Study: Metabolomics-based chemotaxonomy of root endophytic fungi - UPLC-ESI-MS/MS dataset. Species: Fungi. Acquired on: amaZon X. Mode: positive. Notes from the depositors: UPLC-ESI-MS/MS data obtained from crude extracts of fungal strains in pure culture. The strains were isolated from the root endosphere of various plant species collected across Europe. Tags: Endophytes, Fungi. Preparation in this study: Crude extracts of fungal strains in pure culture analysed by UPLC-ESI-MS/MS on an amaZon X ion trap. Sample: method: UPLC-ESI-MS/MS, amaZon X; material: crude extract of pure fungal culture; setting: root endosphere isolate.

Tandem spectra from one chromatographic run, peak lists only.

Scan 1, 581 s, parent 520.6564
1) 184.044=44%
2) 502.312=100%
3) 503.269=28%
4) 504.270=7%

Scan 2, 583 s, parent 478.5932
1) 263.242=10%
2) 337.254=92%
3) 338.288=21%
4) 347.336=10%
5) 378.798=11%
6) 417.226=9%
7) 419.081=11%
8) 419.995=9%
9) 421.109=9%
10) 432.249=9%
11) 433.179=24%
12) 434.138=15%
13) 441.281=21%
14) 457.001=10%
15) 459.280=84%
16) 460.230=100%
17) 461.210=66%
18) 462.184=12%

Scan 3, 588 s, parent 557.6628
1) 283.174=11%
2) 313.206=13%
3) 387.290=18%
4) 388.174=11%
5) 429.330=11%
6) 433.400=12%
7) 487.215=11%
8) 503.320=11%
9) 521.417=100%
10) 522.428=60%
11) 523.291=12%
12) 525.036=33%
13) 526.044=13%
14) 539.026=63%
15) 539.381=82%
16) 539.942=20%
17) 540.379=61%
18) 541.274=27%

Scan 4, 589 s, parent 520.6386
1) 184.064=34%
2) 502.292=100%
3) 503.279=47%
4) 504.353=11%

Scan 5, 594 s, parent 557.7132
1) 247.179=13%
2) 353.174=8%
3) 445.246=9%
4) 446.342=18%
5) 455.102=7%
6) 497.319=8%
7) 510.936=6%
8) 512.159=10%
9) 513.068=7%
10) 523.270=11%
11) 525.091=40%
12) 526.023=25%
13) 527.040=11%
14) 533.562=7%
15) 538.262=21%
16) 539.033=100%
17) 540.002=44%
18) 541.269=23%

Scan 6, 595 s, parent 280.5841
1) 121.079=37%
2) 123.119=48%
3) 137.085=37%
4) 147.085=24%
5) 149.086=34%
6) 163.130=28%
7) 165.202=23%
8) 168.142=29%
9) 183.083=25%
10) 209.133=25%
11) 233.217=37%
12) 235.142=28%
13) 243.125=100%
14) 247.247=48%
15) 261.151=69%
16) 262.176=27%
17) 263.322=41%
18) 265.136=25%

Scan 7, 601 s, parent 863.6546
1) 285.174=8%
2) 421.283=16%
3) 423.304=7%
4) 433.305=21%
5) 439.274=12%
6) 451.291=89%
7) 452.304=19%
8) 469.279=100%
9) 470.324=21%
10) 493.327=9%
11) 511.277=29%
12) 512.340=7%
13) 549.225=17%
14) 687.438=11%
15) 705.475=50%
16) 706.516=13%
17) 803.416=35%
18) 804.480=11%

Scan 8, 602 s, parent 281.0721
1) 109.137=44%
2) 123.131=51%
3) 149.152=58%
4) 155.082=40%
5) 163.077=59%
6) 177.140=69%
7) 191.166=64%
8) 195.052=51%
9) 205.109=43%
10) 209.163=84%
11) 223.157=60%
12) 233.152=100%
13) 243.176=70%
14) 247.266=91%
15) 253.063=55%
16) 261.234=61%
17) 262.066=40%
18) 263.162=84%

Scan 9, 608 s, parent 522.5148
1) 184.081=100%
2) 185.039=7%
3) 504.307=94%
4) 505.313=27%
5) 506.255=6%

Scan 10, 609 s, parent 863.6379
1) 421.302=13%
2) 423.312=12%
3) 433.323=30%
4) 439.260=20%
5) 451.287=97%
6) 469.317=100%
7) 470.220=15%
8) 511.260=25%
9) 549.225=13%
10) 705.444=57%
11) 781.147=13%
12) 781.463=15%
13) 783.459=19%
14) 785.432=10%
15) 801.279=16%
16) 803.419=44%
17) 844.442=14%
18) 845.237=10%

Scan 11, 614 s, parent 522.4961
1) 184.075=67%
2) 185.100=8%
3) 243.047=17%
4) 487.399=5%
5) 503.338=8%
6) 504.291=100%
7) 505.279=37%
8) 506.306=12%

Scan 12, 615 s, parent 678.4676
1) 493.322=5%
2) 551.270=10%
3) 565.230=8%
4) 606.210=11%
5) 607.275=5%
6) 620.297=50%
7) 621.240=16%
8) 634.302=6%
9) 658.354=8%
10) 659.363=21%
11) 660.301=100%
12) 661.300=38%
13) 662.308=10%
14) 676.331=4%

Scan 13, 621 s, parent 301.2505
1) 135.071=14%
2) 137.084=11%
3) 158.147=11%
4) 159.139=14%
5) 165.084=13%
6) 170.991=12%
7) 233.053=16%
8) 245.065=70%
9) 247.160=22%
10) 254.253=17%
11) 264.214=15%
12) 265.186=11%
13) 270.265=22%
14) 271.760=13%
15) 281.103=18%
16) 281.269=11%
17) 282.272=100%
18) 283.108=53%

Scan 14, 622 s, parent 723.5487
1) 365.184=7%
2) 415.282=7%
3) 421.256=12%
4) 433.278=39%
5) 435.280=8%
6) 451.285=83%
7) 452.307=13%
8) 687.435=14%
9) 693.184=9%
10) 693.437=10%
11) 703.391=9%
12) 704.055=7%
13) 704.305=17%
14) 704.465=6%
15) 705.386=100%
16) 705.957=7%
17) 706.327=34%
18) 721.348=9%

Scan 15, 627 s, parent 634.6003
1) 218.093=5%
2) 308.166=23%
3) 336.168=51%
4) 337.163=17%
5) 354.190=6%
6) 421.216=29%
7) 422.234=8%
8) 449.219=21%
9) 450.241=4%
10) 521.229=100%
11) 522.195=34%
12) 523.239=5%
13) 549.252=74%
14) 550.234=20%

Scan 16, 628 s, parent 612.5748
1) 186.123=20%
2) 196.142=100%
3) 197.108=8%
4) 214.101=56%
5) 215.166=6%
6) 286.135=5%
7) 399.214=22%
8) 400.197=5%
9) 427.265=5%
10) 445.191=7%
11) 499.223=47%
12) 500.225=17%
13) 527.212=5%
14) 584.284=14%
15) 585.275=9%

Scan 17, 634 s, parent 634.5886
1) 218.085=5%
2) 308.143=23%
3) 336.150=51%
4) 337.158=12%
5) 421.215=33%
6) 422.162=5%
7) 449.185=10%
8) 521.259=100%
9) 522.228=30%
10) 523.150=4%
11) 549.250=52%
12) 550.259=14%

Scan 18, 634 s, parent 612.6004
1) 186.092=17%
2) 196.133=100%
3) 197.124=9%
4) 214.117=37%
5) 215.137=8%
6) 399.157=26%
7) 400.208=8%
8) 417.173=5%
9) 427.236=8%
10) 444.890=8%
11) 445.163=6%
12) 499.245=33%
13) 500.184=11%
14) 584.173=12%
15) 585.276=9%

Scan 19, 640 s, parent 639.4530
1) 199.022=9%
2) 243.039=13%
3) 271.113=10%
4) 287.142=25%
5) 303.089=5%
6) 315.090=6%
7) 331.121=7%
8) 347.241=5%
9) 375.207=35%
10) 376.133=12%
11) 391.125=10%
12) 419.224=21%
13) 491.981=6%
14) 513.217=63%
15) 514.238=23%
16) 553.239=100%
17) 554.216=49%
18) 567.231=9%

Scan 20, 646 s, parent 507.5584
1) 155.085=8%
2) 171.043=11%
3) 199.126=5%
4) 215.076=8%
5) 243.091=24%
6) 259.083=9%
7) 287.165=11%
8) 381.171=100%
9) 382.140=25%
10) 421.165=58%
11) 422.219=8%
12) 423.203=6%
13) 449.092=4%

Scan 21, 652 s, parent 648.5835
1) 308.128=8%
2) 322.140=16%
3) 336.172=47%
4) 337.242=15%
5) 350.146=14%
6) 435.240=38%
7) 436.256=9%
8) 449.192=9%
9) 463.218=36%
10) 464.259=16%
11) 521.246=26%
12) 522.199=10%
13) 535.249=100%
14) 536.238=27%
15) 549.254=40%
16) 550.227=10%
17) 563.270=21%
18) 564.282=11%

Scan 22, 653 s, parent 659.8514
1) 214.070=27%
2) 215.068=12%
3) 232.124=69%
4) 303.275=69%
5) 304.283=10%
6) 341.226=12%
7) 377.294=19%
8) 384.438=11%
9) 400.263=10%
10) 428.313=33%
11) 430.267=61%
12) 495.354=11%
13) 513.339=23%
14) 515.261=26%
15) 641.316=47%
16) 642.341=100%
17) 643.309=61%
18) 644.311=66%

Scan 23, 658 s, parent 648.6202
1) 218.075=9%
2) 308.150=22%
3) 322.135=7%
4) 336.167=39%
5) 337.156=8%
6) 350.193=42%
7) 351.225=8%
8) 421.214=19%
9) 435.256=27%
10) 436.235=7%
11) 463.197=21%
12) 464.272=11%
13) 521.239=72%
14) 522.182=15%
15) 535.245=100%
16) 536.214=22%
17) 563.251=73%
18) 564.257=23%

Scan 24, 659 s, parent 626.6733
1) 186.122=18%
2) 196.115=32%
3) 197.104=4%
4) 210.154=100%
5) 211.143=15%
6) 214.138=22%
7) 228.133=22%
8) 229.140=5%
9) 399.091=8%
10) 413.231=16%
11) 441.209=8%
12) 459.190=6%
13) 460.198=4%
14) 499.180=24%
15) 513.231=21%
16) 514.231=4%
17) 598.320=18%
18) 599.259=6%

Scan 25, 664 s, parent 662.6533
1) 218.123=5%
2) 322.130=5%
3) 336.154=53%
4) 337.129=14%
5) 350.166=6%
6) 354.124=8%
7) 449.241=22%
8) 450.241=11%
9) 463.222=6%
10) 467.188=5%
11) 477.203=6%
12) 535.266=9%
13) 549.242=100%
14) 550.251=30%
15) 551.263=4%
16) 563.280=6%

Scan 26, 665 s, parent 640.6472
1) 186.193=4%
2) 196.143=100%
3) 197.094=10%
4) 210.126=9%
5) 214.133=42%
6) 215.159=4%
7) 399.134=5%
8) 427.245=29%
9) 428.145=5%
10) 445.190=5%
11) 513.217=4%
12) 527.210=29%
13) 528.253=9%
14) 612.269=24%
15) 613.296=7%

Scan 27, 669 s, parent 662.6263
1) 218.095=8%
2) 336.174=66%
3) 337.129=18%
4) 338.162=4%
5) 354.117=6%
6) 449.214=20%
7) 450.294=8%
8) 549.262=100%
9) 550.215=33%
10) 551.183=6%

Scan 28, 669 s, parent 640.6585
1) 186.100=8%
2) 196.123=100%
3) 197.112=13%
4) 210.127=5%
5) 214.137=53%
6) 215.102=5%
7) 228.196=5%
8) 427.209=32%
9) 428.163=10%
10) 527.232=35%
11) 528.163=14%
12) 612.279=23%
13) 613.125=4%

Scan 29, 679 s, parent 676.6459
1) 218.108=9%
2) 232.176=7%
3) 336.151=61%
4) 337.195=17%
5) 350.177=26%
6) 351.177=11%
7) 354.196=7%
8) 449.219=14%
9) 463.225=25%
10) 464.280=6%
11) 477.202=7%
12) 491.287=5%
13) 549.264=63%
14) 550.283=21%
15) 563.278=100%
16) 564.253=35%
17) 565.243=5%
18) 577.215=5%

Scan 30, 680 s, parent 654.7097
1) 186.189=7%
2) 196.130=68%
3) 197.120=7%
4) 210.158=100%
5) 211.158=11%
6) 214.132=44%
7) 228.108=27%
8) 229.133=6%
9) 427.290=12%
10) 441.239=21%
11) 442.316=6%
12) 445.197=6%
13) 527.215=15%
14) 528.259=6%
15) 541.309=34%
16) 542.278=11%
17) 626.302=28%
18) 627.347=8%

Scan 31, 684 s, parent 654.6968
1) 186.152=5%
2) 196.146=67%
3) 197.193=11%
4) 200.120=8%
5) 210.153=100%
6) 211.139=13%
7) 214.093=43%
8) 228.155=29%
9) 427.228=13%
10) 441.241=31%
11) 442.248=5%
12) 444.941=6%
13) 527.265=21%
14) 528.322=10%
15) 541.254=28%
16) 542.294=10%
17) 626.326=23%
18) 627.289=8%

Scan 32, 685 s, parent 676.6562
1) 218.116=8%
2) 232.093=6%
3) 236.095=4%
4) 336.146=49%
5) 337.164=18%
6) 350.188=33%
7) 351.118=9%
8) 354.160=12%
9) 449.244=9%
10) 463.223=21%
11) 464.290=10%
12) 549.254=38%
13) 550.266=15%
14) 563.245=100%
15) 564.272=33%
16) 565.266=7%

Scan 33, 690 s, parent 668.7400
1) 196.119=25%
2) 210.145=100%
3) 211.194=16%
4) 214.118=17%
5) 228.117=35%
6) 229.119=5%
7) 328.134=6%
8) 441.268=16%
9) 442.318=6%
10) 455.264=9%
11) 459.216=11%
12) 541.265=22%
13) 542.263=7%
14) 555.304=22%
15) 556.291=5%
16) 640.332=16%
17) 641.266=6%

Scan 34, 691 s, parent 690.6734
1) 232.206=6%
2) 250.131=5%
3) 336.182=30%
4) 337.096=5%
5) 350.199=59%
6) 351.179=11%
7) 368.178=8%
8) 463.240=22%
9) 464.258=7%
10) 477.282=12%
11) 563.323=100%
12) 564.272=31%
13) 565.277=10%
14) 577.281=49%
15) 578.262=17%
16) 579.301=5%

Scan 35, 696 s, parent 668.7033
1) 196.103=29%
2) 210.146=100%
3) 211.109=15%
4) 214.119=12%
5) 228.140=35%
6) 229.103=4%
7) 441.262=16%
8) 442.211=5%
9) 455.221=13%
10) 459.220=5%
11) 541.281=31%
12) 542.246=9%
13) 555.249=10%
14) 640.345=11%

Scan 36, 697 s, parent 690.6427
1) 232.129=8%
2) 336.171=38%
3) 337.075=5%
4) 350.164=74%
5) 351.172=17%
6) 368.136=8%
7) 463.223=24%
8) 464.235=5%
9) 477.319=9%
10) 563.252=100%
11) 564.279=28%
12) 565.217=4%
13) 577.275=57%
14) 578.260=23%
15) 579.228=4%

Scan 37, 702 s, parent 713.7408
1) 210.161=17%
2) 668.351=100%
3) 669.311=33%
4) 670.339=5%

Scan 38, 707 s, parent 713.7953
1) 210.145=12%
2) 228.137=5%
3) 668.377=100%
4) 669.331=39%
5) 670.323=9%

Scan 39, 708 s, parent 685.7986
1) 210.150=44%
2) 211.150=23%
3) 212.115=6%
4) 228.147=22%
5) 229.124=10%
6) 230.138=4%
7) 455.295=6%
8) 457.338=5%
9) 557.323=8%
10) 668.356=100%
11) 669.293=17%
12) 682.381=18%
13) 683.270=6%

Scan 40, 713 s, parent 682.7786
1) 210.133=100%
2) 211.160=12%
3) 228.155=37%
4) 229.145=6%
5) 455.229=18%
6) 555.290=26%
7) 556.300=16%
8) 654.293=7%

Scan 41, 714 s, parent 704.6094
1) 232.123=12%
2) 350.191=61%
3) 351.176=15%
4) 368.166=9%
5) 477.248=20%
6) 478.286=9%
7) 577.261=100%
8) 578.259=32%
9) 579.246=4%

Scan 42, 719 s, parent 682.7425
1) 200.137=7%
2) 210.148=100%
3) 211.195=12%
4) 228.165=44%
5) 455.272=20%
6) 456.273=5%
7) 472.996=8%
8) 555.253=27%
9) 556.261=10%
10) 654.356=10%

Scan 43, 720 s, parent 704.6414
1) 232.141=8%
2) 350.193=68%
3) 351.181=17%
4) 368.158=10%
5) 477.289=25%
6) 478.265=8%
7) 577.282=100%
8) 578.269=40%
9) 579.268=6%

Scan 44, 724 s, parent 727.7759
1) 210.183=19%
2) 228.128=6%
3) 435.322=7%
4) 453.305=5%
5) 455.297=6%
6) 682.360=100%
7) 683.328=33%
8) 684.347=4%

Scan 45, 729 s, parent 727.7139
1) 210.154=20%
2) 228.109=5%
3) 435.321=9%
4) 453.261=4%
5) 455.258=5%
6) 682.352=100%
7) 683.297=35%

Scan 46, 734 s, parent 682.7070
1) 200.151=4%
2) 210.138=100%
3) 211.140=12%
4) 228.142=33%
5) 229.194=4%
6) 455.222=18%
7) 555.264=29%
8) 556.263=8%
9) 654.339=8%

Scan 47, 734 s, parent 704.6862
1) 232.132=9%
2) 350.177=75%
3) 351.182=17%
4) 368.168=10%
5) 369.191=4%
6) 477.273=23%
7) 478.291=9%
8) 577.290=100%
9) 578.257=35%
10) 579.261=8%

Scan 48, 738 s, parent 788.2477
1) 393.230=9%
2) 405.276=13%
3) 409.306=15%
4) 410.267=11%
5) 417.273=10%
6) 418.315=6%
7) 435.278=100%
8) 436.265=27%
9) 453.197=22%
10) 671.484=12%
11) 688.836=5%
12) 689.456=7%
13) 690.276=6%
14) 690.593=6%
15) 706.182=7%
16) 706.586=10%
17) 707.414=67%
18) 708.409=40%

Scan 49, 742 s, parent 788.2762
1) 251.240=6%
2) 341.197=6%
3) 393.250=8%
4) 399.285=6%
5) 409.255=7%
6) 416.743=4%
7) 434.846=5%
8) 435.305=100%
9) 436.322=35%
10) 453.190=15%
11) 453.373=7%
12) 454.289=7%
13) 671.388=10%
14) 690.385=6%
15) 707.411=45%
16) 708.362=18%
17) 757.142=5%

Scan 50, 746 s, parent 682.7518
1) 200.114=6%
2) 210.147=100%
3) 211.140=11%
4) 228.135=29%
5) 229.133=6%
6) 455.275=24%
7) 456.263=7%
8) 555.272=28%
9) 556.237=5%
10) 654.297=9%

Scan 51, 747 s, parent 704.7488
1) 232.143=10%
2) 350.171=63%
3) 351.173=16%
4) 368.191=13%
5) 477.242=18%
6) 478.254=6%
7) 577.291=100%
8) 578.275=44%
9) 579.238=6%

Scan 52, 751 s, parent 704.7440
1) 232.114=10%
2) 350.157=64%
3) 351.149=20%
4) 368.164=9%
5) 477.256=19%
6) 478.267=9%
7) 577.281=100%
8) 578.269=43%
9) 579.257=8%

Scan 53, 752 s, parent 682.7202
1) 200.130=6%
2) 210.149=100%
3) 211.111=16%
4) 228.133=35%
5) 455.250=22%
6) 456.247=5%
7) 555.269=24%
8) 556.272=11%
9) 654.332=8%

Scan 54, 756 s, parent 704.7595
1) 232.132=11%
2) 350.193=66%
3) 351.184=18%
4) 368.211=7%
5) 477.272=26%
6) 478.258=7%
7) 577.263=100%
8) 578.250=35%
9) 579.270=7%

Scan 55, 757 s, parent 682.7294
1) 210.146=100%
2) 211.163=9%
3) 228.119=33%
4) 455.285=19%
5) 456.221=7%
6) 555.271=26%
7) 556.260=10%
8) 654.429=9%

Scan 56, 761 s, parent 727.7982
1) 210.148=16%
2) 228.130=5%
3) 555.306=5%
4) 682.356=100%
5) 683.293=30%
6) 684.312=6%

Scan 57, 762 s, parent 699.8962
1) 682.357=100%
2) 683.335=34%

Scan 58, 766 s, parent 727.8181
1) 210.145=16%
2) 228.136=5%
3) 555.343=5%
4) 681.923=6%
5) 682.363=100%
6) 683.335=37%
7) 684.367=11%

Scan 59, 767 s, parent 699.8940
1) 682.401=100%
2) 683.330=36%

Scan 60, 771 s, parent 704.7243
1) 232.150=12%
2) 350.161=64%
3) 351.175=21%
4) 368.161=9%
5) 477.224=20%
6) 478.268=11%
7) 577.274=100%
8) 578.308=44%
9) 579.256=9%

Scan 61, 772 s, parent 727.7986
1) 210.147=19%
2) 228.160=5%
3) 455.255=4%
4) 555.289=4%
5) 682.348=100%
6) 683.324=35%

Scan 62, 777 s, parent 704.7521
1) 232.119=11%
2) 350.194=68%
3) 351.167=18%
4) 352.162=5%
5) 368.205=8%
6) 477.283=24%
7) 478.252=9%
8) 577.279=100%
9) 578.268=39%
10) 579.253=7%

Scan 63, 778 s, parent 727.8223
1) 210.141=21%
2) 228.174=7%
3) 555.273=4%
4) 682.378=100%
5) 683.320=40%
6) 684.364=4%

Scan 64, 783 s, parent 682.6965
1) 200.169=5%
2) 210.172=100%
3) 211.160=13%
4) 228.144=46%
5) 229.137=6%
6) 455.240=27%
7) 456.322=4%
8) 555.237=31%
9) 556.217=9%
10) 654.342=5%

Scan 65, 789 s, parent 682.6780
1) 200.186=4%
2) 210.145=100%
3) 211.122=11%
4) 228.113=40%
5) 229.156=4%
6) 391.144=9%
7) 455.277=18%
8) 555.290=27%
9) 556.297=13%
10) 654.337=6%
11) 664.338=4%
12) 677.335=6%

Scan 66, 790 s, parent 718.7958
1) 232.129=4%
2) 350.210=19%
3) 364.186=44%
4) 365.187=12%
5) 477.309=5%
6) 491.258=12%
7) 492.248=6%
8) 591.307=100%
9) 592.294=38%
10) 593.284=8%

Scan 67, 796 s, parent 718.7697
1) 350.193=18%
2) 351.221=8%
3) 364.186=39%
4) 365.194=13%
5) 382.225=5%
6) 477.269=6%
7) 491.272=13%
8) 492.194=5%
9) 591.315=100%
10) 592.265=38%
11) 593.294=7%

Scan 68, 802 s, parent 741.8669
1) 210.160=11%
2) 224.130=9%
3) 569.281=4%
4) 696.361=100%
5) 697.310=40%
6) 698.370=4%

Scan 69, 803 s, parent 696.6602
1) 210.138=100%
2) 211.111=15%
3) 224.130=85%
4) 225.147=12%
5) 228.121=36%
6) 242.111=16%
7) 342.168=6%
8) 405.357=7%
9) 455.264=12%
10) 456.302=5%
11) 469.242=23%
12) 569.288=51%
13) 570.259=14%
14) 668.385=14%

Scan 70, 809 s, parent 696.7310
1) 200.114=6%
2) 210.118=100%
3) 211.077=17%
4) 224.183=80%
5) 225.201=10%
6) 228.126=50%
7) 242.159=26%
8) 243.167=6%
9) 455.316=8%
10) 469.369=22%
11) 470.319=8%
12) 518.248=8%
13) 518.812=7%
14) 569.269=57%
15) 570.340=10%
16) 668.351=21%
17) 669.437=6%
18) 691.266=12%

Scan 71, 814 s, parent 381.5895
1) 149.174=18%
2) 200.084=13%
3) 215.835=100%
4) 235.084=19%
5) 242.951=35%
6) 255.178=24%
7) 267.272=47%
8) 278.928=33%
9) 295.241=52%
10) 300.210=38%
11) 301.209=18%
12) 302.084=42%
13) 335.116=36%
14) 339.026=33%
15) 342.366=61%
16) 345.272=15%
17) 365.120=26%
18) 378.741=62%

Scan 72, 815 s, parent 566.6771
1) 341.305=63%
2) 342.314=21%
3) 385.801=6%
4) 387.240=100%
5) 387.734=28%
6) 388.208=47%
7) 388.727=8%
8) 389.211=5%
9) 415.197=7%
10) 507.308=6%
11) 551.359=7%

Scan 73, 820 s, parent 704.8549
1) 232.109=5%
2) 350.175=56%
3) 351.168=17%
4) 352.149=4%
5) 368.184=8%
6) 433.297=4%
7) 477.252=21%
8) 478.299=7%
9) 563.415=4%
10) 577.289=100%
11) 578.297=38%
12) 579.242=6%

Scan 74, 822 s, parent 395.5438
1) 185.162=6%
2) 227.144=5%
3) 241.201=7%
4) 251.194=26%
5) 253.191=11%
6) 269.220=31%
7) 270.221=8%
8) 271.185=11%
9) 283.196=7%
10) 293.222=34%
11) 294.187=8%
12) 307.240=17%
13) 311.227=100%
14) 312.238=21%
15) 325.202=16%
16) 335.287=8%
17) 377.295=78%
18) 378.264=22%
